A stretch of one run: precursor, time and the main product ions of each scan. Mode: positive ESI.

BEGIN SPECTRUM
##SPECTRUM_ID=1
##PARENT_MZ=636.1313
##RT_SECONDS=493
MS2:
{636.1297, 100.0}
{225.0425, 11.1}
{273.0314, 9.7}
{287.1621, 9.6}
{299.0641, 9.6}
{301.0683, 9.5}
{219.1413, 8.7}
{392.2052, 8.5}
{534.9652, 8.5}
{433.0828, 8.3}
END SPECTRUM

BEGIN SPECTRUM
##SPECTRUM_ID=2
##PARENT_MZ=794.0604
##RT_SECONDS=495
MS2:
{184.0716, 100.0}
{782.5626, 88.2}
{621.4855, 41.0}
{745.4773, 33.6}
{185.0777, 31.5}
{783.5674, 28.7}
{577.5273, 24.6}
{746.4805, 20.9}
{785.5903, 15.3}
{579.5226, 13.6}
END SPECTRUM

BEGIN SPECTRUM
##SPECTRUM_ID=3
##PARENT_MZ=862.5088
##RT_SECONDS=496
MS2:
{804.5488, 100.0}
{745.4724, 64.4}
{805.5540, 32.7}
{621.4817, 27.8}
{622.4888, 23.5}
{746.4775, 19.8}
{806.5697, 16.5}
{747.4781, 15.2}
{599.5025, 12.0}
{624.5059, 7.4}
END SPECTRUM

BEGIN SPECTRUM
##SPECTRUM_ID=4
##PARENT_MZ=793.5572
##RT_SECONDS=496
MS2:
{184.0748, 100.0}
{782.5623, 54.4}
{745.4802, 32.7}
{783.5674, 32.0}
{621.4791, 23.5}
{746.4796, 23.0}
{577.5223, 14.9}
{622.4857, 12.3}
{186.0778, 10.9}
{502.3264, 10.8}
END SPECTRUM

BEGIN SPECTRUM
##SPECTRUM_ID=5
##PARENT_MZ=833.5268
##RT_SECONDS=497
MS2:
{575.5014, 100.0}
{804.5499, 87.3}
{576.5023, 41.3}
{805.5538, 40.8}
{745.4744, 29.4}
{806.5431, 19.8}
{599.4985, 14.4}
{829.4808, 12.2}
{257.0625, 11.8}
{826.4465, 11.7}
END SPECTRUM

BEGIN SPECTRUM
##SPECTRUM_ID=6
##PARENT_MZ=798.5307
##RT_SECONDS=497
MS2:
{599.4989, 100.0}
{502.3281, 48.4}
{184.0739, 41.7}
{600.5216, 38.5}
{449.1908, 23.8}
{185.0802, 23.1}
{621.4869, 21.7}
{747.4943, 17.7}
{623.5375, 14.8}
{795.7712, 14.6}
END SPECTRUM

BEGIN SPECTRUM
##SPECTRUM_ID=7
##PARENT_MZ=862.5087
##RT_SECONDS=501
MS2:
{804.5538, 100.0}
{745.4779, 86.5}
{805.5598, 33.0}
{621.4818, 31.4}
{746.4810, 24.8}
{806.5612, 24.6}
{622.4874, 21.7}
{599.4966, 15.6}
{600.5065, 14.5}
{604.5332, 11.9}
END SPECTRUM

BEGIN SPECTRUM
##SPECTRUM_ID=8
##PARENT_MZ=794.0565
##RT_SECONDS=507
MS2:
{184.0730, 100.0}
{782.5653, 62.2}
{577.5118, 38.2}
{783.5677, 37.4}
{599.5060, 31.3}
{621.4799, 29.3}
{745.4786, 25.4}
{578.5217, 14.8}
{746.4730, 13.6}
{784.5784, 12.7}
END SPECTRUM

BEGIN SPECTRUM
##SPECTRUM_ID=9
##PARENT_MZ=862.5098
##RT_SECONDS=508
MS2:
{804.5507, 100.0}
{745.4727, 58.7}
{805.5533, 45.1}
{621.4847, 44.4}
{746.4831, 34.4}
{622.4860, 24.1}
{806.5544, 20.8}
{747.4710, 13.1}
{599.4974, 12.6}
{621.5325, 10.0}
END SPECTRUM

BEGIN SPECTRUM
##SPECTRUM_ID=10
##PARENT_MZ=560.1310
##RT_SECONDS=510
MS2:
{560.1337, 100.0}
{358.0647, 30.4}
{303.0640, 17.4}
{227.0428, 11.2}
{301.0651, 11.1}
{357.0638, 9.9}
{225.0581, 9.8}
{224.0605, 9.5}
{302.0583, 8.5}
{286.0101, 8.0}
END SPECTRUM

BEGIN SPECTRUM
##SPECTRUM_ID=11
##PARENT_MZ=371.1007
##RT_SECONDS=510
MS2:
{285.0092, 100.0}
{299.0623, 55.7}
{266.9976, 50.8}
{268.9787, 47.1}
{283.0282, 21.3}
{300.0620, 18.0}
{286.0103, 16.0}
{281.0543, 14.7}
{303.0235, 13.6}
{268.0032, 10.5}
END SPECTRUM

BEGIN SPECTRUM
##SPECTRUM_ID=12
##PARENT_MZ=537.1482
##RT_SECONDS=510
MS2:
{285.0085, 100.0}
{355.0695, 91.8}
{299.0620, 66.2}
{225.0418, 55.7}
{223.0627, 42.5}
{266.9988, 26.4}
{286.0093, 25.6}
{356.0700, 24.5}
{303.0203, 22.0}
{281.0473, 16.1}
END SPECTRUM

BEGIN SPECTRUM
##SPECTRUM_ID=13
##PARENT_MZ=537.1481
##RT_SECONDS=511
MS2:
{355.0697, 100.0}
{285.0098, 99.8}
{299.0622, 66.4}
{225.0424, 51.4}
{223.0644, 38.4}
{266.9974, 29.4}
{356.0703, 29.0}
{303.0211, 19.6}
{286.0111, 19.0}
{357.0643, 18.5}
END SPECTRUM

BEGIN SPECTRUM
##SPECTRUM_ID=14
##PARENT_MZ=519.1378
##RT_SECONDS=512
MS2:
{299.0590, 100.0}
{281.0486, 42.3}
{300.0653, 30.0}
{326.9686, 24.0}
{301.0571, 18.0}
{427.2232, 17.6}
{209.0095, 16.9}
{336.0008, 16.1}
{327.9701, 14.9}
{357.0693, 14.2}
END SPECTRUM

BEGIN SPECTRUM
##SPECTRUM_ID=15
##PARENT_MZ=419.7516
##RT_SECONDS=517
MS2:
{334.1678, 100.0}
{193.0515, 96.1}
{304.0483, 83.3}
{337.1963, 80.8}
{337.1728, 75.0}
{183.0460, 73.1}
{256.9977, 72.4}
{311.1003, 68.6}
{209.1974, 67.3}
{335.1684, 67.3}
END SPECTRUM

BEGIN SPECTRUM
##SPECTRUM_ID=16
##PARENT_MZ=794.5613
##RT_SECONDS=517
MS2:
{184.0756, 100.0}
{782.5719, 87.2}
{599.5060, 68.5}
{745.4780, 48.8}
{746.4869, 38.5}
{621.4927, 35.4}
{783.5783, 28.1}
{561.4812, 25.8}
{578.5233, 24.0}
{606.5464, 23.5}
END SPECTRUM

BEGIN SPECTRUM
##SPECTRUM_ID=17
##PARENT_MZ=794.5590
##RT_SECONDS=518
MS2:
{184.0727, 100.0}
{745.4821, 51.5}
{783.5791, 45.8}
{621.4789, 34.5}
{782.5664, 30.5}
{599.5018, 21.9}
{746.4799, 21.3}
{575.4916, 13.6}
{747.4822, 12.5}
{623.4781, 12.0}
END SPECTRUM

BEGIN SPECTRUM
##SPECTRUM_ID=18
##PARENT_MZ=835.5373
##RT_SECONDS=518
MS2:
{575.5043, 100.0}
{576.4979, 52.5}
{804.5490, 41.0}
{745.4701, 16.9}
{746.4926, 16.4}
{719.4565, 13.4}
{780.5506, 12.1}
{599.5280, 11.7}
{239.2341, 11.3}
{805.5347, 11.3}
END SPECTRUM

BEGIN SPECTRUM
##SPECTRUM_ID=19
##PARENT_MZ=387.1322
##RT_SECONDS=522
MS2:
{299.0609, 100.0}
{281.0492, 35.6}
{300.0607, 19.8}
{301.0606, 11.6}
{283.0356, 11.4}
{282.0470, 7.0}
{284.0279, 6.6}
{266.9997, 6.2}
{384.3178, 6.2}
{249.9790, 5.6}
END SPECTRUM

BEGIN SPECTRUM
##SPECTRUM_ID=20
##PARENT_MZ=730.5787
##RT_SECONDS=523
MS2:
{184.0729, 100.0}
{587.5139, 19.9}
{589.5215, 19.6}
{192.1812, 18.8}
{590.5801, 17.8}
{283.2801, 14.7}
{591.5604, 13.9}
{327.3221, 13.3}
{204.1797, 12.5}
{590.5209, 12.5}
END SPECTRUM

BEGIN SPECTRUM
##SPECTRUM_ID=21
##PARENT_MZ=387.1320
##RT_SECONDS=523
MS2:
{299.0605, 100.0}
{283.0287, 34.7}
{281.0540, 24.9}
{300.0613, 22.1}
{225.0421, 18.9}
{301.0606, 16.7}
{282.0499, 10.3}
{285.0253, 9.7}
{266.9990, 6.5}
{284.0370, 4.5}
END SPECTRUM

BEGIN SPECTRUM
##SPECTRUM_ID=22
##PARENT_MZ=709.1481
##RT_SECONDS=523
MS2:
{709.1461, 100.0}
{357.0719, 17.5}
{223.0620, 16.7}
{299.0644, 16.3}
{358.0697, 14.3}
{356.0663, 13.9}
{225.0587, 11.7}
{355.0631, 10.5}
{361.0222, 10.1}
{300.0678, 9.9}
END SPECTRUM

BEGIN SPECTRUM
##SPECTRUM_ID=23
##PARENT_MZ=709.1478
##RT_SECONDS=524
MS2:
{709.1472, 100.0}
{361.0211, 10.7}
{299.0609, 8.8}
{356.0712, 8.5}
{301.0582, 8.3}
{357.0694, 8.3}
{355.0671, 8.2}
{300.0601, 7.4}
{431.0795, 7.2}
{225.0616, 6.8}
END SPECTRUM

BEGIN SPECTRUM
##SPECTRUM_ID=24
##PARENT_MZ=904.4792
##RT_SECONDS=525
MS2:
{305.9789, 100.0}
{804.5472, 45.7}
{904.4798, 43.3}
{887.4701, 24.8}
{306.9841, 23.0}
{760.4790, 19.0}
{310.2861, 17.4}
{283.9906, 15.4}
{328.0869, 15.3}
{806.5596, 13.5}
END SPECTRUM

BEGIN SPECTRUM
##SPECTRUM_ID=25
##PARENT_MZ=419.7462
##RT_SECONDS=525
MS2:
{185.0107, 100.0}
{184.0326, 95.8}
{197.0133, 81.8}
{331.2122, 72.7}
{199.0327, 71.1}
{211.0213, 66.1}
{293.1036, 65.3}
{319.1907, 62.8}
{341.2094, 62.0}
{352.1813, 61.1}
END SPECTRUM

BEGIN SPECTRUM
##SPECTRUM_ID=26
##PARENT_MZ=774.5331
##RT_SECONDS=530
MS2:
{184.0754, 100.0}
{575.4988, 34.9}
{185.0777, 31.7}
{589.5208, 13.0}
{263.2382, 10.7}
{365.0385, 10.0}
{191.1710, 9.6}
{745.2968, 9.0}
{576.4928, 8.7}
{764.4922, 8.3}
END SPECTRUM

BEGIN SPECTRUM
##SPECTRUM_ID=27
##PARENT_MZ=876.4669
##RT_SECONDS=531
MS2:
{502.3300, 100.0}
{503.3268, 40.6}
{804.5470, 23.1}
{293.9817, 22.7}
{760.4846, 19.0}
{286.9896, 16.8}
{761.4811, 15.9}
{295.9725, 14.4}
{599.4962, 14.1}
{277.9699, 13.0}
END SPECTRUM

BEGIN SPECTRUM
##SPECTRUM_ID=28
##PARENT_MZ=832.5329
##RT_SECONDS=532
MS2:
{575.5042, 100.0}
{576.5063, 61.3}
{804.5466, 23.4}
{621.4869, 14.8}
{577.5071, 14.7}
{482.2621, 14.0}
{622.4936, 12.9}
{279.2709, 9.9}
{232.0796, 9.7}
{675.0018, 9.4}
END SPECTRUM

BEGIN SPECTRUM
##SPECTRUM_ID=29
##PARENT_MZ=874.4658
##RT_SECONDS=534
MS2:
{502.3289, 100.0}
{503.3236, 41.6}
{760.4774, 27.1}
{295.9783, 21.2}
{804.5551, 15.3}
{599.4976, 15.1}
{780.0369, 14.8}
{746.4785, 13.7}
{599.5313, 13.2}
{599.4796, 12.8}
END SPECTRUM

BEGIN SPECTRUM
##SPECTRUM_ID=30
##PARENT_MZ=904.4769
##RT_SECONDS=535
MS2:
{305.9821, 100.0}
{904.4785, 53.9}
{306.9840, 26.0}
{621.4883, 24.1}
{502.3320, 16.0}
{902.4741, 15.8}
{600.5016, 13.0}
{626.2664, 11.8}
{761.4948, 11.2}
{546.2171, 11.0}
END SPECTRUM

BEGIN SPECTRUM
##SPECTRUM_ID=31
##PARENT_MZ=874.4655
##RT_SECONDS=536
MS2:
{502.3271, 100.0}
{503.3307, 49.8}
{599.4993, 28.2}
{293.9803, 21.4}
{805.5391, 19.6}
{575.4992, 17.1}
{295.9785, 16.9}
{621.4837, 16.9}
{592.2228, 14.9}
{745.4723, 12.9}
END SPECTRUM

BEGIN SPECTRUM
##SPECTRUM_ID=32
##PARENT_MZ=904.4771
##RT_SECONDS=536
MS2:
{305.9807, 100.0}
{904.4735, 50.0}
{306.9826, 40.2}
{268.0005, 11.6}
{600.5015, 9.9}
{738.4962, 9.8}
{778.5240, 9.8}
{184.0806, 9.6}
{307.9902, 9.4}
{576.5168, 8.0}
END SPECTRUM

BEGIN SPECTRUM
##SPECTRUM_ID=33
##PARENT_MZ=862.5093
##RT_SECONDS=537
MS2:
{804.5535, 100.0}
{745.4777, 56.0}
{746.4863, 42.6}
{805.5523, 39.6}
{621.4896, 37.0}
{622.4836, 26.7}
{860.1552, 22.9}
{859.1617, 22.6}
{599.5113, 22.0}
{747.4909, 11.5}
END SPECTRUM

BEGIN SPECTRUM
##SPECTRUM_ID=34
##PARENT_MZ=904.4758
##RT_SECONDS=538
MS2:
{305.9797, 100.0}
{904.4740, 51.0}
{303.9824, 17.8}
{306.9923, 17.5}
{760.4832, 11.1}
{597.4708, 9.8}
{902.4781, 9.8}
{599.4985, 9.7}
{220.0372, 9.3}
{725.5541, 9.2}
END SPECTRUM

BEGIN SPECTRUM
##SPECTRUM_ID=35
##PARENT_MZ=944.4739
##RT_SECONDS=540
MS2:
{745.4752, 100.0}
{804.5523, 94.0}
{325.0025, 53.4}
{805.5634, 38.9}
{621.4737, 36.3}
{806.5615, 35.6}
{337.1733, 30.7}
{575.5064, 29.8}
{760.4863, 26.4}
{326.0041, 22.1}
END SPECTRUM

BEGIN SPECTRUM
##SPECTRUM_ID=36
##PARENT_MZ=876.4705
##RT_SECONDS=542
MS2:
{502.3299, 100.0}
{503.3426, 39.6}
{575.4941, 39.0}
{745.4750, 37.0}
{599.4983, 33.9}
{295.9729, 29.4}
{761.4836, 23.3}
{621.4801, 22.8}
{841.5005, 22.3}
{304.0829, 21.9}
END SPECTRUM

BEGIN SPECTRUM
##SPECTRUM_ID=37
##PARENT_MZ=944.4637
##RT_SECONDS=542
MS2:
{804.5501, 100.0}
{325.0037, 50.4}
{805.5549, 40.8}
{621.4927, 34.7}
{575.4993, 32.9}
{745.4870, 32.6}
{806.5668, 30.4}
{328.0038, 25.9}
{583.5409, 19.2}
{270.1431, 18.4}
END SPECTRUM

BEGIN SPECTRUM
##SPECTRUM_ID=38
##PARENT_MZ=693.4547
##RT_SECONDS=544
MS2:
{693.4515, 100.0}
{505.3525, 45.1}
{337.2772, 32.6}
{575.4940, 32.0}
{577.5190, 27.0}
{691.4368, 24.7}
{357.1647, 20.2}
{394.2436, 18.0}
{657.2999, 17.8}
{263.2428, 16.7}
END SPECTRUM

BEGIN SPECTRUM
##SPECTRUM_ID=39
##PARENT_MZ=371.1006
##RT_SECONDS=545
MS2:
{285.0087, 100.0}
{266.9981, 60.3}
{299.0592, 46.3}
{268.9794, 35.2}
{286.0108, 26.4}
{287.0104, 21.8}
{281.0491, 21.1}
{303.0210, 15.7}
{283.0285, 15.3}
{269.9861, 11.9}
END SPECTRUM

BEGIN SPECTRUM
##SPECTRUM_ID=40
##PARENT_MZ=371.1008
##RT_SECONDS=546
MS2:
{285.0084, 100.0}
{299.0590, 79.7}
{267.0016, 64.9}
{268.9787, 57.7}
{267.9965, 25.1}
{286.0060, 21.7}
{303.0184, 21.5}
{281.0485, 18.6}
{250.9705, 16.2}
{287.0059, 14.4}
END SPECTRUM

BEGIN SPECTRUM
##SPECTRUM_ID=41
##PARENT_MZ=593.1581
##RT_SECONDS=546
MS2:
{285.0075, 100.0}
{355.0693, 57.1}
{266.9998, 51.4}
{299.0582, 51.4}
{287.0081, 31.0}
{239.0956, 25.5}
{400.9861, 23.7}
{418.9973, 23.1}
{303.0178, 20.7}
{240.0953, 20.1}
END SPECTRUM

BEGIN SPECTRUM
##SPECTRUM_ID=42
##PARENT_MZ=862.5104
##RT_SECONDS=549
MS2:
{860.1663, 100.0}
{859.1680, 55.0}
{745.4749, 46.8}
{804.5536, 34.7}
{805.5464, 22.4}
{283.0159, 21.4}
{621.4873, 17.2}
{746.4860, 17.0}
{806.5688, 13.0}
{599.5196, 12.2}
END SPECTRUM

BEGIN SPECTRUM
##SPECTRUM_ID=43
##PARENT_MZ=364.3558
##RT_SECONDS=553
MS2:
{364.3552, 100.0}
{282.2798, 21.7}
{284.2958, 19.7}
{269.1526, 18.5}
{184.0755, 18.2}
{212.2348, 18.0}
{281.2768, 15.3}
{210.1880, 14.8}
{223.0865, 12.0}
{252.2438, 12.0}
END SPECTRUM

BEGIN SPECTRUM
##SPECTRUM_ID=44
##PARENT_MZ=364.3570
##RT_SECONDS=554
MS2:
{364.3602, 100.0}
{284.3008, 18.9}
{184.0786, 17.0}
{177.1664, 14.5}
{240.2612, 13.2}
{265.2769, 11.5}
{219.2096, 11.2}
{229.2348, 9.6}
{208.2128, 9.4}
{226.2271, 9.3}
END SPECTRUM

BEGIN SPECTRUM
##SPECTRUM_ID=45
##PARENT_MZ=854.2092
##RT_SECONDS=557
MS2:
{575.5040, 100.0}
{359.0284, 71.7}
{415.0356, 65.3}
{283.0189, 59.6}
{357.0513, 57.8}
{355.0705, 54.6}
{299.0608, 30.4}
{360.0281, 26.2}
{576.5063, 26.2}
{416.0332, 25.0}
END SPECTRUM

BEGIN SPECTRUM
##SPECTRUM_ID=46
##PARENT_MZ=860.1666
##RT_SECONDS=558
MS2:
{860.1691, 100.0}
{283.0193, 82.6}
{575.5080, 26.8}
{621.5047, 25.7}
{576.5078, 23.9}
{745.4796, 21.3}
{804.5510, 19.0}
{361.0327, 17.2}
{301.0275, 14.1}
{287.0047, 12.2}
END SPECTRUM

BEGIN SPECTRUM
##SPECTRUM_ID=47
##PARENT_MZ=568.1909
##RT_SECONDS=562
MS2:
{299.0605, 100.0}
{225.0424, 83.5}
{237.0780, 74.6}
{355.0698, 52.1}
{223.0628, 42.2}
{285.0087, 38.5}
{281.0496, 36.4}
{282.2801, 30.3}
{300.0587, 26.7}
{310.3094, 23.0}
END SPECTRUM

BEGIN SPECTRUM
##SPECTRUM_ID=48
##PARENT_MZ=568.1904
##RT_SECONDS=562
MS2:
{299.0623, 100.0}
{237.0782, 51.1}
{355.0663, 49.9}
{300.0625, 49.2}
{223.0638, 34.2}
{285.0080, 34.2}
{310.3128, 30.9}
{225.0410, 28.9}
{282.2778, 26.7}
{281.0514, 20.1}
END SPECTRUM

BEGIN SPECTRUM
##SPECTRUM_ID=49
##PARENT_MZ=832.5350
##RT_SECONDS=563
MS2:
{575.4980, 100.0}
{576.5022, 35.3}
{577.5179, 12.7}
{599.4977, 9.6}
{263.2358, 9.1}
{553.0039, 7.3}
{601.5031, 7.3}
{639.4563, 6.1}
{420.9500, 5.9}
{813.5464, 5.9}
END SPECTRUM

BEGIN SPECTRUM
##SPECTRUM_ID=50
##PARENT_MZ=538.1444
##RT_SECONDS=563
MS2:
{299.0597, 100.0}
{225.0432, 53.7}
{223.0627, 52.9}
{296.2954, 36.6}
{282.0527, 33.9}
{359.0336, 30.2}
{207.0280, 24.9}
{300.0641, 22.5}
{281.0469, 20.9}
{225.1040, 16.6}
END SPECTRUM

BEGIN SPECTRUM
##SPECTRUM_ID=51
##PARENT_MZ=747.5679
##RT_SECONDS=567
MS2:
{605.5472, 100.0}
{604.5376, 82.8}
{603.5327, 80.2}
{747.5714, 44.0}
{184.0731, 39.8}
{607.5460, 28.4}
{602.5208, 27.6}
{306.2784, 27.4}
{606.5556, 26.5}
{745.5715, 14.9}
END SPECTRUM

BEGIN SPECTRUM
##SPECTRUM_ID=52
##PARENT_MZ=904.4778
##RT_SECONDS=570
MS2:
{305.9822, 100.0}
{904.4744, 30.7}
{738.5060, 24.0}
{283.9962, 23.7}
{268.0078, 17.8}
{760.4921, 15.2}
{604.5456, 11.8}
{307.9816, 10.6}
{246.9038, 9.0}
{561.2354, 8.7}
END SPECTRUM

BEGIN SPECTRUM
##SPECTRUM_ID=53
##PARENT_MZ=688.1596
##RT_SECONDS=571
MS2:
{575.5007, 100.0}
{489.0541, 40.8}
{355.0687, 33.8}
{299.0630, 33.6}
{576.4968, 32.3}
{548.5496, 31.8}
{685.4345, 28.9}
{530.5276, 28.6}
{416.0407, 27.2}
{415.0413, 26.8}
END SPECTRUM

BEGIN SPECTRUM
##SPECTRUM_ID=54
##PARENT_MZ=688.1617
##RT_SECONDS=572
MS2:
{575.4973, 100.0}
{299.0596, 89.7}
{576.5093, 62.1}
{415.0479, 53.7}
{685.4292, 43.7}
{420.0001, 38.4}
{548.5287, 31.6}
{356.0692, 30.7}
{344.9733, 28.1}
{341.0170, 26.4}
END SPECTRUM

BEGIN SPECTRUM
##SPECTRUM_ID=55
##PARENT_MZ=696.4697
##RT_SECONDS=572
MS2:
{694.1139, 100.0}
{693.1228, 91.3}
{599.5129, 77.1}
{598.4819, 67.8}
{597.4824, 57.9}
{575.5050, 41.5}
{693.4505, 35.3}
{598.5177, 34.5}
{576.5027, 32.5}
{319.2584, 30.5}
END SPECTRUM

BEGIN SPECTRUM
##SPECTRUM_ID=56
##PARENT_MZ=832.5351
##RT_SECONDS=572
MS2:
{575.5045, 100.0}
{576.5034, 41.7}
{305.9792, 14.8}
{577.5149, 13.3}
{285.8083, 12.7}
{599.5124, 12.6}
{601.5181, 11.9}
{179.0288, 10.8}
{811.7194, 10.4}
{239.2339, 10.3}
END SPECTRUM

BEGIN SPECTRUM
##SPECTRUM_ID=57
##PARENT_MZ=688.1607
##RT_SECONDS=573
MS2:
{575.4956, 100.0}
{400.9895, 36.6}
{299.0677, 32.0}
{576.5069, 24.7}
{415.0444, 24.4}
{685.4381, 22.5}
{223.0633, 19.5}
{418.9946, 18.9}
{303.0219, 18.8}
{300.0661, 17.6}
END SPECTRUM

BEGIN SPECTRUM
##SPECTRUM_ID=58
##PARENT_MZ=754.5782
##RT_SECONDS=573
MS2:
{184.0716, 100.0}
{611.5152, 20.8}
{752.5209, 15.2}
{613.5596, 14.1}
{322.9912, 13.9}
{617.6083, 13.9}
{258.1194, 12.6}
{699.5587, 12.6}
{709.4876, 12.6}
{409.2546, 12.5}
END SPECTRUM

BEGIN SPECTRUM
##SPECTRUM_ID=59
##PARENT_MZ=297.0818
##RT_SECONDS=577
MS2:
{266.9996, 100.0}
{283.0322, 68.5}
{281.0574, 47.6}
{265.0200, 46.7}
{285.0268, 32.3}
{282.0522, 26.0}
{267.0305, 20.9}
{284.0359, 19.7}
{225.0420, 18.3}
{227.0510, 16.9}
END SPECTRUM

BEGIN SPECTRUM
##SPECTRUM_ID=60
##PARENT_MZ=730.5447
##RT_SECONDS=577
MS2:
{589.5157, 100.0}
{184.0750, 87.5}
{590.5223, 48.0}
{591.5642, 24.4}
{591.5281, 18.0}
{727.9700, 17.4}
{727.4594, 16.2}
{265.2515, 12.1}
{337.2739, 12.1}
{185.0766, 11.5}
END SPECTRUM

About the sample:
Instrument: maXis
Study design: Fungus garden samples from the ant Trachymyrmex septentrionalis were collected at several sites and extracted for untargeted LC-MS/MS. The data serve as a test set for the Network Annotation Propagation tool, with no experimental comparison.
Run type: blank
Method: C18 reversed phase, ESI, maXis Q-TOF
Title: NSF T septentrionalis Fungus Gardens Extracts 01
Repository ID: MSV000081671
